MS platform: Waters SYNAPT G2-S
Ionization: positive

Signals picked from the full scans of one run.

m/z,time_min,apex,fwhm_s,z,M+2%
187.108,0.57,1.4e3,5,-,-
159.077,0.57,1.1e3,5,-,-
274.091,0.57,9.4e2,6,-,-
230.100,0.57,8.6e2,7,-,-
276.119,0.57,7.7e2,5,-,-
224.059,0.57,4.4e2,6,-,-
260.113,0.59,4.4e3,3,-,-
245.113,0.59,3.6e3,5,-,-
110.060,0.59,3.1e3,5,-,-
248.113,0.59,2.9e3,6,-,-
197.053,0.59,2.8e3,4,-,-
128.071,0.59,2.8e3,5,-,-
146.028,0.59,2.5e3,3,-,-
278.123,0.59,2.2e3,3,-,-
247.129,0.59,2.1e3,3,-,-
318.129,0.59,1.7e3,3,-,-
499.117,0.59,1.5e3,3,-,-
291.128,0.59,1.4e3,6,-,-
333.165,0.59,1.4e3,5,-,-
335.095,0.59,1.4e3,4,-,-
112.076,0.59,1.4e3,6,-,-
255.134,0.59,1.3e3,5,-,-
147.113,0.59,1.1e3,5,-,-
242.102,0.59,1.1e3,4,-,-
228.098,0.59,1.1e3,3,-,-
305.083,0.59,1.0e3,5,-,-
239.140,0.59,1.0e3,3,-,-
192.033,0.59,9.9e2,9,-,-
184.061,0.59,9.5e2,5,-,-
232.118,0.59,9.2e2,5,-,-
187.058,0.59,9.1e2,3,-,-
176.128,0.59,9.0e2,6,-,-
202.082,0.59,8.9e2,3,-,-
142.086,0.59,8.4e2,7,-,-
204.087,0.59,8.3e2,5,-,-
244.078,0.59,8.0e2,8,-,-
256.092,0.59,7.8e2,6,-,-
320.146,0.59,7.4e2,3,-,-
100.022,0.59,7.4e2,6,-,-
266.126,0.59,6.0e2,6,-,-
250.092,0.59,5.9e2,7,-,-
219.098,0.59,5.8e2,9,-,-
126.022,0.59,5.3e2,9,-,-
187.071,0.59,5.2e2,8,-,-
233.113,0.59,4.7e2,7,-,-
176.038,0.59,3.2e2,5,-,-
257.077,0.59,3.2e2,8,-,-
298.093,0.61,5.1e3,4,-,-
170.093,0.61,2.7e3,6,-,-
321.115,0.61,2.5e3,3,-,-
162.022,0.61,2.0e3,3,-,-
101.060,0.61,1.9e3,7,-,-
183.113,0.61,1.8e3,4,-,-
851.262,0.61,1.6e3,4,1,-
168.066,0.61,1.5e3,5,-,-
194.093,0.61,1.5e3,4,-,-
217.068,0.61,1.5e3,8,-,-
216.098,0.61,1.4e3,4,-,-
185.042,0.61,1.3e3,5,-,-
227.064,0.61,1.3e3,4,-,-
337.090,0.61,1.3e3,3,-,-
363.068,0.61,1.0e3,3,-,-
261.110,0.61,1.0e3,6,-,-
867.237,0.61,8.9e2,5,-,-
166.050,0.61,7.3e2,13,-,-
241.031,0.61,7.0e2,5,-,-
246.144,0.61,6.2e2,6,-,-
140.986,0.61,6.0e2,4,-,-
513.124,0.61,5.7e2,5,-,-
218.102,0.61,5.5e2,10,-,-
203.036,0.61,5.3e2,4,-,-
199.108,0.61,5.0e2,4,-,-
158.027,0.61,4.8e2,4,-,-
246.096,0.61,4.8e2,10,-,-
228.123,0.61,4.2e2,6,-,-
202.071,0.61,4.0e2,9,-,-
124.087,0.63,4.1e3,4,-,-
166.098,0.63,3.0e3,4,-,-
313.052,0.63,1.9e3,4,-,-
172.060,0.63,1.4e3,3,-,-
247.079,0.63,6.8e2,4,-,-
183.027,0.63,5.3e2,4,-,-
200.128,0.63,4.4e2,8,-,-
163.042,0.63,4.4e2,4,-,-
1013.316,0.64,3.4e3,5,1,-
261.144,0.64,1.4e3,8,-,-
273.156,0.64,1.2e3,5,-,-
349.135,0.64,9.2e2,7,-,-
164.071,0.64,5.5e2,19,-,-
231.171,0.66,5.1e3,5,1,-
123.055,0.66,4.6e3,4,-,-
287.135,0.66,2.7e3,6,-,-
244.093,0.66,2.5e3,5,-,-
260.089,0.66,1.7e3,8,-,-
258.096,0.66,1.2e3,9,-,-
252.972,0.66,1.1e3,9,-,-
199.070,0.66,1.0e3,6,-,-
515.143,0.66,9.8e2,6,-,-
426.063,0.66,8.4e2,9,-,-
1176.375,0.66,7.7e2,6,-,-
497.147,0.66,6.9e2,6,-,-
306.119,0.66,6.1e2,10,-,-
185.128,0.66,3.5e2,6,-,-
615.034,0.68,4.2e3,3,-,-
230.990,0.68,3.9e3,3,-,-
180.000,0.68,3.2e3,4,-,-
212.007,0.68,2.8e3,6,-,-
129.018,0.68,2.5e3,4,-,-
409.021,0.68,2.2e3,3,1,-
139.003,0.68,2.2e3,3,-,-
175.024,0.68,2.1e3,5,-,-
437.973,0.68,2.0e3,3,-,-
341.047,0.68,1.9e3,6,-,-
111.008,0.68,1.7e3,4,-,-
438.979,0.68,1.7e3,7,-,-
408.032,0.68,1.7e3,6,-,-
201.956,0.68,1.5e3,5,-,-
189.005,0.68,1.1e3,6,-,-
156.996,0.68,8.4e2,5,-,-
440.177,0.68,6.6e2,7,-,-
199.043,0.68,5.8e2,6,-,-
420.971,0.68,4.2e2,7,-,-
181.996,0.68,4.0e2,7,-,-
256.104,0.69,3.4e3,5,-,-
305.134,0.69,3.1e3,4,-,-
269.125,0.69,3.0e3,4,-,-
321.115,0.69,2.8e3,4,-,-
104.071,0.69,2.6e3,4,-,-
142.123,0.69,2.4e3,3,-,-
157.098,0.69,1.7e3,4,-,-
189.124,0.69,1.6e3,5,-,-
269.074,0.69,1.6e3,5,-,-
115.051,0.69,1.5e3,3,-,-
148.039,0.69,1.1e3,6,-,-
111.056,0.69,9.0e2,11,-,-
347.977,0.69,7.6e2,6,-,-
288.144,0.69,5.9e2,5,-,-
153.066,0.69,4.8e2,5,-,-
375.151,0.69,3.9e2,7,-,-
173.092,0.71,4.8e3,4,-,-
302.087,0.71,4.4e3,5,-,-
156.066,0.71,4.2e3,3,-,-
245.150,0.71,3.9e3,3,1,-
216.123,0.71,3.7e3,3,-,-
223.108,0.71,3.6e3,4,-,-
121.040,0.71,3.1e3,7,-,-
280.139,0.71,3.0e3,4,-,-
213.087,0.71,3.0e3,5,-,-
348.070,0.71,2.8e3,5,-,-
168.065,0.71,2.5e3,3,-,-
175.119,0.71,2.4e3,5,-,-
226.082,0.71,2.4e3,3,-,-
154.087,0.71,2.4e3,7,-,-
276.108,0.71,2.4e3,4,-,-
142.087,0.71,2.3e3,4,-,-
171.077,0.71,2.3e3,5,-,-
248.113,0.71,2.3e3,3,-,-
242.113,0.71,2.0e3,4,-,-
172.097,0.71,1.9e3,4,-,-
127.087,0.71,1.8e3,4,-,-
185.093,0.71,1.8e3,4,-,-
166.086,0.71,1.7e3,4,-,-
219.135,0.71,1.7e3,9,-,-
234.134,0.71,1.5e3,6,-,-
203.139,0.71,1.5e3,4,-,-
195.076,0.71,1.4e3,4,-,-
200.092,0.71,1.3e3,8,-,-
154.049,0.71,1.2e3,7,-,-
272.171,0.71,1.2e3,8,-,-
125.072,0.71,1.2e3,4,-,-
186.113,0.71,1.1e3,7,-,-
156.102,0.71,1.0e3,4,-,-
160.061,0.71,8.8e2,10,-,-
202.107,0.71,8.7e2,6,-,-
190.107,0.71,8.6e2,3,-,-
302.134,0.71,8.5e2,6,-,-
108.045,0.71,8.0e2,9,-,-
256.130,0.71,7.4e2,6,-,-
214.071,0.71,7.3e2,8,-,-
203.103,0.71,6.9e2,7,-,-
214.106,0.71,6.1e2,12,-,-
377.167,0.71,5.9e2,7,-,-
283.140,0.73,5.0e3,3,-,-
290.124,0.73,4.8e3,7,1,-
152.056,0.73,3.9e3,4,-,-
442.192,0.73,3.6e3,4,-,-
138.055,0.73,2.7e3,4,-,-
186.022,0.73,2.5e3,5,-,-
102.055,0.73,2.4e3,8,-,-
250.038,0.73,2.1e3,5,-,-
272.113,0.73,1.8e3,4,-,-
215.139,0.73,1.7e3,4,-,-
151.061,0.73,1.5e3,4,-,-
186.076,0.73,1.0e3,16,-,-
226.118,0.73,1.0e3,9,-,-
253.080,0.73,9.3e2,5,-,-
196.097,0.73,8.3e2,8,-,-
246.134,0.73,7.9e2,7,-,-
413.104,0.73,7.5e2,6,-,-
288.106,0.73,7.3e2,8,-,-
232.028,0.73,5.0e2,5,-,-
347.026,0.73,4.5e2,6,-,-
144.066,0.75,2.9e3,4,-,-
238.071,0.75,2.8e3,6,-,-
353.112,0.75,2.0e3,4,-,-
144.113,0.75,2.0e3,5,-,-
226.070,0.75,1.9e3,4,-,-
274.092,0.75,1.6e3,5,-,-
188.092,0.75,1.0e3,9,-,-
236.998,0.75,1.0e3,9,-,-
364.063,0.76,4.0e3,5,-,-
122.060,0.76,3.4e3,5,-,-
195.113,0.76,3.1e3,4,-,-
110.035,0.76,2.6e3,6,-,-
314.084,0.76,2.3e3,5,-,-
162.057,0.76,2.1e3,8,-,-
533.220,0.76,2.1e3,3,-,-
169.061,0.76,1.9e3,6,-,-
208.064,0.76,1.8e3,8,-,-
408.051,0.76,1.6e3,6,-,-
303.156,0.76,1.4e3,5,-,-
146.081,0.76,1.3e3,5,-,-
612.074,0.76,1.1e3,3,-,-
281.110,0.76,1.0e3,6,-,-
241.081,0.76,8.2e2,6,-,-
275.074,0.76,6.2e2,5,-,-
230.981,0.76,4.9e2,4,-,-
274.129,0.76,3.4e2,8,-,-
230.113,0.78,4.5e3,6,-,-
114.055,0.78,2.8e3,7,-,-
404.997,0.78,1.9e3,8,-,-
361.008,0.78,9.3e2,7,-,-
244.130,0.78,7.2e2,7,-,-
151.039,0.78,6.9e2,7,-,-
231.144,0.78,6.2e2,8,-,-
136.039,0.78,6.1e2,19,-,-
113.024,0.80,4.2e3,5,-,-
388.254,0.80,3.9e3,4,-,-
224.091,0.80,3.8e3,6,-,-
227.103,0.80,3.1e3,9,-,-
342.118,0.80,3.0e3,7,-,-
430.198,0.80,2.6e3,5,-,-
152.071,0.80,2.1e3,6,-,-
327.012,0.80,2.0e3,6,-,-
316.103,0.80,1.9e3,5,-,-
220.129,0.80,1.4e3,5,-,-
347.230,0.80,1.2e3,5,-,-
197.006,0.80,1.2e3,7,-,-
135.005,0.80,1.1e3,3,-,-
296.098,0.80,9.9e2,6,-,-
134.060,0.80,7.3e2,13,-,-
314.035,0.80,6.0e2,5,-,-
243.043,0.80,5.2e2,7,-,-
278.086,0.80,5.0e2,6,-,-
162.077,0.80,4.2e2,8,-,-
169.049,0.80,2.8e2,12,-,-
240.096,0.81,4.3e3,4,-,-
158.129,0.81,3.8e3,6,-,-
159.077,0.81,3.4e3,4,-,-
122.025,0.81,2.0e3,7,-,-
227.091,0.81,1.6e3,4,-,-
214.128,0.81,1.3e3,6,-,-
273.180,0.81,9.7e2,6,-,-
326.091,0.81,7.0e2,8,-,-
174.124,0.81,6.3e2,6,-,-
199.108,0.81,6.3e2,9,-,-
184.108,0.84,3.6e3,5,-,-
205.137,0.84,3.5e3,8,-,-
374.240,0.84,3.1e3,6,-,-
438.143,0.84,2.6e3,7,-,-
261.094,0.84,2.6e3,5,-,-
359.029,0.84,2.2e3,4,-,-
184.060,0.84,1.9e3,8,-,-
248.149,0.84,1.7e3,5,-,-
242.158,0.84,1.6e3,12,-,-
210.076,0.84,1.5e3,4,-,-
148.060,0.84,1.3e3,6,-,-
198.992,0.84,9.9e2,5,-,-
228.069,0.84,9.9e2,5,-,-
391.019,0.84,7.7e2,6,-,-
258.079,0.84,7.4e2,8,-,-
253.118,0.84,7.1e2,7,-,-
180.113,0.84,5.1e2,8,-,-
290.067,0.84,4.2e2,7,-,-
156.102,0.84,3.7e2,8,-,-
326.123,0.86,4.9e3,4,1,-
180.052,0.86,3.3e3,9,-,-
317.218,0.86,2.9e3,5,-,-
373.007,0.86,2.6e3,6,-,-
217.118,0.86,2.3e3,5,-,-
256.081,0.86,1.8e3,5,-,-
198.087,0.86,1.0e3,5,-,-
402.035,0.86,9.2e2,6,-,-
204.087,0.86,8.9e2,7,-,-
499.115,0.86,8.5e2,5,-,-
561.004,0.86,8.1e2,12,-,-
280.093,0.86,7.7e2,6,-,-
199.022,0.86,7.3e2,7,-,-
375.023,0.86,5.2e2,6,-,-
303.070,0.86,3.9e2,5,-,-
198.076,0.86,3.6e2,18,-,-
167.071,0.88,3.1e3,4,-,-
386.987,0.88,2.5e3,6,-,-
399.069,0.88,1.5e3,3,1,-
331.234,0.88,1.4e3,6,-,-
233.113,0.88,1.3e3,7,-,-
220.082,0.88,1.2e3,3,-,-
378.138,0.88,1.1e3,4,-,-
121.065,0.88,9.3e2,6,-,-
255.098,0.88,4.7e2,5,-,-
149.060,0.88,3.9e2,8,-,-
180.102,0.89,3.5e3,7,-,-
215.103,0.89,3.1e3,4,-,-
225.086,0.89,1.7e3,4,-,-
156.066,0.89,1.5e3,5,-,-
227.139,0.89,1.4e3,5,-,-
226.108,0.89,1.4e3,3,-,-
100.076,0.89,1.3e3,7,-,-
201.124,0.89,1.3e3,5,-,-
143.082,0.89,1.0e3,6,-,-
200.129,0.89,9.4e2,3,-,-
354.081,0.89,7.0e2,4,-,-
179.082,0.89,5.4e2,8,-,-
216.033,0.91,4.3e3,3,-,-
156.981,0.91,3.2e3,3,-,-
122.027,0.91,1.6e3,5,-,-
583.235,0.91,1.1e3,4,-,-
143.035,0.91,1.1e3,5,-,-
195.025,0.91,7.8e2,7,-,-
223.021,0.91,7.7e2,3,-,-
201.036,0.91,3.9e2,6,-,-
297.058,0.93,4.0e3,6,1,-
261.145,0.93,4.0e3,3,-,-
191.037,0.93,3.0e3,5,-,-
119.016,0.93,2.4e3,3,-,-
286.139,0.93,2.1e3,4,-,-
187.108,0.93,1.9e3,5,-,-
241.082,0.93,1.7e3,5,-,-
113.023,0.93,1.6e3,3,-,-
488.175,0.93,1.6e3,6,-,-
145.050,0.93,1.6e3,4,-,-
124.076,0.93,1.3e3,5,-,-
398.068,0.93,1.3e3,4,-,-
361.008,0.93,1.2e3,3,-,-
163.061,0.93,1.1e3,3,-,-
259.093,0.93,1.1e3,6,-,-
185.092,0.93,1.1e3,5,-,-
506.189,0.93,9.6e2,4,-,-
329.145,0.93,9.1e2,4,-,-
147.077,0.93,8.9e2,5,-,-
183.113,0.93,8.5e2,11,-,-
281.074,0.93,7.6e2,4,-,-
167.082,0.93,7.6e2,5,-,-
344.029,0.93,4.9e2,4,-,-
327.032,0.93,4.7e2,5,-,-
310.098,0.93,4.5e2,4,-,-
417.159,0.93,3.1e2,6,-,-
183.027,0.93,2.9e2,6,-,-
229.118,0.95,2.6e3,3,-,-
269.111,0.95,2.5e3,4,-,-
329.048,0.95,1.8e3,4,-,-
124.040,0.95,1.6e3,5,-,-
169.097,0.95,1.6e3,6,-,-
170.045,0.95,1.5e3,5,-,-
210.038,0.95,1.5e3,6,-,-
198.074,0.95,1.4e3,6,-,-
158.081,0.95,1.2e3,4,-,-
270.110,0.95,9.2e2,9,-,-
288.119,0.95,8.5e2,8,-,-
211.107,0.95,8.0e2,6,-,-
181.098,0.95,7.9e2,7,-,-
245.124,0.95,7.1e2,14,-,-
256.093,0.95,7.1e2,6,-,-
229.032,0.95,5.7e2,21,-,-
230.045,0.95,5.0e2,5,-,-
359.038,0.95,4.6e2,8,-,-
165.102,0.95,4.4e2,7,-,-
143.118,0.95,3.6e2,5,-,-
494.185,0.95,2.8e2,5,-,-
283.139,0.96,2.8e3,3,-,-
274.103,0.96,2.3e3,6,1,-
258.109,0.96,1.6e3,4,-,-
148.076,0.96,1.5e3,3,-,-
515.209,0.96,1.5e3,4,-,-
226.119,0.96,1.5e3,4,-,-
208.061,0.96,1.5e3,6,-,-
139.051,0.96,1.3e3,7,-,-
421.084,0.96,1.2e3,4,-,-
355.064,0.96,9.3e2,4,-,-
170.012,0.96,7.8e2,4,-,-
196.097,0.96,7.0e2,6,-,-
370.173,0.96,7.0e2,4,-,-
126.023,0.96,3.9e2,5,-,-
176.075,0.96,3.6e2,4,-,-
388.184,0.96,3.0e2,6,-,-
285.101,0.98,4.8e3,3,-,-
304.103,0.98,3.8e3,3,-,-
128.071,0.98,3.8e3,4,-,-
264.053,0.98,1.5e3,4,-,-
200.037,0.98,9.4e2,6,-,-
